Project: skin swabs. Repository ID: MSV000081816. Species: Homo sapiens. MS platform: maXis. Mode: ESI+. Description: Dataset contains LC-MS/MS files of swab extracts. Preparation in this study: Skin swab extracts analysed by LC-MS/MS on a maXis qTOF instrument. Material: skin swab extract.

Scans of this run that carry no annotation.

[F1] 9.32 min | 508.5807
[82.9936, 17.1]; [145.1206, 11.9]; [228.1194, 13.6]; [233.7970, 12.9]; [245.2239, 12.0]; [271.0621, 12.6]; [323.2271, 13.8]; [325.8903, 12.9]; [469.0089, 11.2]; [508.5775, 100.0]

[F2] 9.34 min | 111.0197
[91.0104, 70.3]; [100.0138, 100.0]; [111.0178, 14.8]

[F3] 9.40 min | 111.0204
[109.0202, 90.4]; [111.0190, 100.0]

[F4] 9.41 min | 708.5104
[327.0728, 17.7]; [439.2038, 54.9]; [495.2656, 96.5]; [551.3237, 22.4]; [552.3311, 35.8]; [607.3831, 49.1]; [663.4566, 91.8]; [664.4500, 45.5]; [706.0012, 17.4]; [708.5108, 100.0]

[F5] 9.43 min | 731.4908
[125.0978, 27.2]; [143.1068, 27.5]; [254.8254, 31.4]; [604.4168, 41.4]; [607.3832, 28.8]; [686.4370, 86.7]; [687.4497, 96.8]; [728.0026, 32.0]; [728.4777, 66.0]; [731.4970, 100.0]

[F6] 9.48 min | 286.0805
[111.0749, 22.6]; [192.8829, 32.4]; [210.9072, 23.8]; [215.8865, 23.2]; [221.8803, 20.3]; [228.1254, 100.0]; [233.8970, 61.9]; [243.8932, 19.8]; [244.8936, 19.5]; [284.3002, 21.2]

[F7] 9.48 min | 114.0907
[114.0913, 100.0]; [114.4420, 5.3]

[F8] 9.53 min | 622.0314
[188.9587, 16.4]; [226.9178, 19.9]; [228.1173, 32.7]; [242.9325, 13.0]; [264.2670, 16.4]; [298.0283, 16.4]; [377.9730, 16.2]; [545.5137, 14.5]; [602.5832, 13.2]; [622.0339, 100.0]

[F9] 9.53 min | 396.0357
[162.1047, 16.9]; [179.1851, 11.9]; [191.0285, 8.6]; [228.1201, 100.0]; [229.1209, 15.6]; [288.7368, 10.8]; [326.2046, 14.4]; [354.9855, 12.7]; [377.3218, 15.1]; [394.3637, 9.6]

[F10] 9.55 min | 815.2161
[223.0925, 30.8]; [225.0331, 29.3]; [239.0954, 55.7]; [280.2698, 34.1]; [299.0689, 51.2]; [355.0690, 100.0]; [357.0827, 49.1]; [431.0844, 27.0]; [503.1084, 47.6]; [725.8217, 30.8]

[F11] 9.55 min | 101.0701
[101.0704, 100.0]; [101.1117, 24.3]

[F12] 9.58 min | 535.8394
[172.8566, 41.1]; [228.1273, 41.1]; [274.7961, 48.6]; [282.2783, 60.3]; [283.2776, 38.3]; [318.7914, 100.0]; [363.7864, 48.9]; [471.7882, 81.7]; [473.7969, 45.4]; [489.7996, 99.1]

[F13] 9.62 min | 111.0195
[108.9457, 9.7]; [111.0173, 100.0]

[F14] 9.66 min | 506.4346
[124.0871, 44.4]; [228.1275, 55.1]; [260.0404, 57.1]; [262.0564, 47.8]; [282.2807, 100.0]; [327.2455, 40.5]; [441.9577, 46.8]; [447.0308, 47.3]; [468.1875, 45.8]; [485.8377, 43.9]

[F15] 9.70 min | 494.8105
[116.9805, 22.8]; [204.0897, 23.9]; [228.1161, 100.0]; [229.1224, 25.5]; [233.0716, 25.3]; [274.8055, 31.2]; [318.7927, 51.1]; [365.1185, 20.1]; [420.0269, 27.7]; [489.8035, 34.0]

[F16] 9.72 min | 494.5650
[208.0151, 5.0]; [228.1174, 14.4]; [229.8162, 3.8]; [278.0670, 5.2]; [288.0736, 11.7]; [348.9663, 3.8]; [363.7918, 3.8]; [455.3007, 4.2]; [489.7981, 9.7]; [494.5653, 100.0]

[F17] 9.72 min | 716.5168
[115.1076, 85.4]; [117.0901, 35.2]; [173.1545, 100.0]; [214.1572, 55.5]; [228.1212, 45.7]; [231.1956, 67.9]; [369.2639, 53.4]; [371.2336, 61.5]; [427.3154, 35.2]; [543.3824, 44.3]

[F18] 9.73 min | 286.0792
[194.8673, 8.2]; [216.8832, 7.7]; [222.8710, 8.4]; [228.1202, 100.0]; [229.1194, 11.1]; [243.8615, 10.8]; [243.8819, 14.2]; [261.8944, 14.5]; [262.8855, 8.3]; [263.8870, 10.1]

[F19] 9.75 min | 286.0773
[152.1106, 7.6]; [199.9694, 8.6]; [202.8645, 10.1]; [228.1207, 100.0]; [229.1268, 8.9]; [240.8826, 7.3]; [243.8879, 7.2]; [261.8930, 10.7]; [284.1801, 7.3]; [286.0790, 13.6]

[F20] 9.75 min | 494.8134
[81.0304, 42.2]; [172.8635, 41.7]; [194.8687, 40.3]; [228.1209, 100.0]; [270.3118, 71.7]; [288.0784, 44.8]; [318.7986, 43.0]; [336.9560, 52.9]; [381.7940, 47.1]; [492.2836, 43.5]

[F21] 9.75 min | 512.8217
[215.8884, 27.0]; [228.1218, 100.0]; [230.2441, 28.5]; [249.9230, 35.2]; [426.9697, 26.2]; [469.3875, 53.5]; [489.7973, 46.1]; [493.2451, 36.3]; [509.5911, 59.4]; [510.5845, 57.0]

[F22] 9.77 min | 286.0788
[93.0717, 8.0]; [217.8818, 9.4]; [228.1197, 100.0]; [229.1250, 11.7]; [230.8594, 7.8]; [233.1692, 7.0]; [233.9006, 6.7]; [264.8929, 10.8]; [270.1208, 6.9]; [279.9025, 7.4]

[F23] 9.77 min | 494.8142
[201.8049, 43.1]; [228.1219, 96.1]; [252.9932, 41.3]; [286.0782, 66.1]; [288.0737, 100.0]; [288.8030, 50.0]; [298.3387, 53.1]; [337.8018, 46.1]; [373.7387, 50.0]; [489.8023, 55.2]

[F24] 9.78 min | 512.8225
[83.0848, 38.8]; [124.0893, 40.5]; [129.9861, 43.4]; [190.8795, 54.2]; [228.1220, 100.0]; [318.7916, 31.0]; [337.1772, 38.8]; [342.0069, 33.9]; [510.5795, 43.4]; [510.6112, 42.6]

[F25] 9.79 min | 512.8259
[148.9885, 21.6]; [194.0832, 25.4]; [204.0616, 21.8]; [228.1206, 100.0]; [247.1071, 15.9]; [310.1143, 16.4]; [319.7953, 15.9]; [451.8087, 22.2]; [509.5904, 21.1]; [510.5979, 26.1]

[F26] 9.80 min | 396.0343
[158.9694, 11.7]; [173.0212, 14.5]; [184.8929, 15.5]; [190.1250, 17.2]; [191.0173, 18.5]; [228.1187, 100.0]; [229.1131, 13.4]; [318.7613, 12.6]; [356.1911, 15.1]; [379.3037, 10.2]

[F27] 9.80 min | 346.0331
[101.0751, 23.1]; [190.8962, 16.0]; [192.9650, 22.0]; [200.8693, 27.5]; [226.2144, 28.7]; [228.0867, 3.3]; [228.1185, 100.0]; [233.8438, 6.6]; [281.8741, 20.1]; [304.9737, 19.6]

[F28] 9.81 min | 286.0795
[80.9454, 9.5]; [128.9607, 11.1]; [215.8926, 15.6]; [228.1207, 100.0]; [229.1233, 30.9]; [230.1247, 9.9]; [230.8668, 18.0]; [243.8787, 13.2]; [245.8764, 30.2]; [284.3293, 15.0]

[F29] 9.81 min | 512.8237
[142.1176, 23.7]; [150.0430, 19.1]; [228.1186, 100.0]; [286.1074, 18.2]; [316.7862, 18.4]; [363.7833, 18.4]; [377.0353, 18.2]; [381.9470, 17.3]; [475.1672, 26.5]; [510.5928, 22.6]

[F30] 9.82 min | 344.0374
[174.9578, 24.4]; [209.8729, 19.6]; [224.8504, 22.6]; [226.2111, 20.8]; [227.0109, 23.8]; [228.1218, 100.0]; [229.1268, 21.7]; [302.8027, 32.8]; [342.0452, 23.2]; [342.2642, 24.1]

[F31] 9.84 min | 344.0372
[80.9466, 8.7]; [161.9967, 9.7]; [215.8594, 12.3]; [228.1206, 100.0]; [264.0531, 13.7]; [283.8374, 9.0]; [290.9645, 10.2]; [299.0973, 7.7]; [341.1684, 10.9]; [342.2710, 13.7]

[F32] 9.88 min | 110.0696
[90.5047, 20.6]; [99.5120, 24.6]; [99.7414, 4.7]; [99.7758, 6.0]; [99.7953, 9.5]; [108.5169, 27.4]; [110.0719, 100.0]

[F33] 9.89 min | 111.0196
[110.0710, 100.0]; [111.0531, 22.4]; [111.0663, 19.7]; [111.0895, 62.1]

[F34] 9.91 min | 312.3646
[139.1436, 11.0]; [175.0864, 8.4]; [198.9470, 10.9]; [203.1795, 13.1]; [228.1187, 8.3]; [255.1661, 8.1]; [267.1610, 10.6]; [270.9831, 8.5]; [310.3070, 11.5]; [312.3665, 100.0]

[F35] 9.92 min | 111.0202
[93.0523, 13.4]; [98.9595, 19.2]; [111.0173, 100.0]

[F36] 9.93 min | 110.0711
[88.0034, 14.8]; [110.0706, 100.0]

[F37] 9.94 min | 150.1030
[80.9461, 45.4]; [109.0747, 20.6]; [110.0805, 11.8]; [122.0919, 6.0]; [133.0726, 19.8]; [150.1046, 100.0]

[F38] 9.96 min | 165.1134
[100.9496, 10.0]; [107.0664, 6.7]; [124.0818, 1.3]; [125.0833, 13.9]; [145.9615, 8.0]; [148.0856, 13.7]; [165.1099, 100.0]

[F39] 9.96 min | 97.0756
[97.0086, 12.9]; [97.0755, 100.0]; [97.1427, 2.8]

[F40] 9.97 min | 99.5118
[74.9389, 10.8]; [83.9979, 8.0]; [84.9909, 8.5]; [87.0038, 9.3]; [88.0041, 100.0]; [88.9999, 24.3]; [89.0258, 7.1]; [90.0075, 8.3]; [91.0067, 4.0]; [97.0080, 82.4]

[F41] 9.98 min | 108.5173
[77.9896, 6.6]; [81.9335, 54.6]; [82.9965, 51.5]; [89.0088, 43.4]; [90.9436, 36.7]; [91.0076, 43.9]; [93.9549, 36.2]; [98.0121, 100.0]; [98.9485, 40.8]; [105.9959, 49.5]

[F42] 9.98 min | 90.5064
[78.9985, 31.5]; [79.9955, 22.1]; [82.9957, 23.3]; [83.9946, 27.1]; [87.0025, 89.0]; [88.0042, 41.4]; [89.0024, 100.0]

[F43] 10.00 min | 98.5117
[74.9356, 9.4]; [78.9985, 8.0]; [82.9956, 9.1]; [83.9953, 7.9]; [87.0035, 100.0]; [88.0021, 29.8]; [90.0071, 10.3]; [92.9460, 5.1]; [96.0080, 16.0]; [97.0093, 14.5]

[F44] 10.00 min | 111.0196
[78.0002, 6.0]; [87.0031, 44.6]; [88.0009, 7.5]; [89.0031, 6.0]; [97.0102, 9.4]; [99.0123, 38.2]; [100.0119, 24.0]; [106.0120, 4.3]; [109.0180, 6.9]; [111.0190, 100.0]

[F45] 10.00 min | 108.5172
[77.9991, 22.4]; [87.0033, 100.0]; [88.0032, 11.3]; [98.0118, 29.6]; [99.9464, 41.7]; [105.9010, 10.7]

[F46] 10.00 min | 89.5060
[77.9981, 35.4]; [81.9441, 8.3]; [82.9855, 9.9]; [83.9967, 7.5]; [86.9817, 7.7]; [87.0046, 100.0]; [88.0025, 13.8]
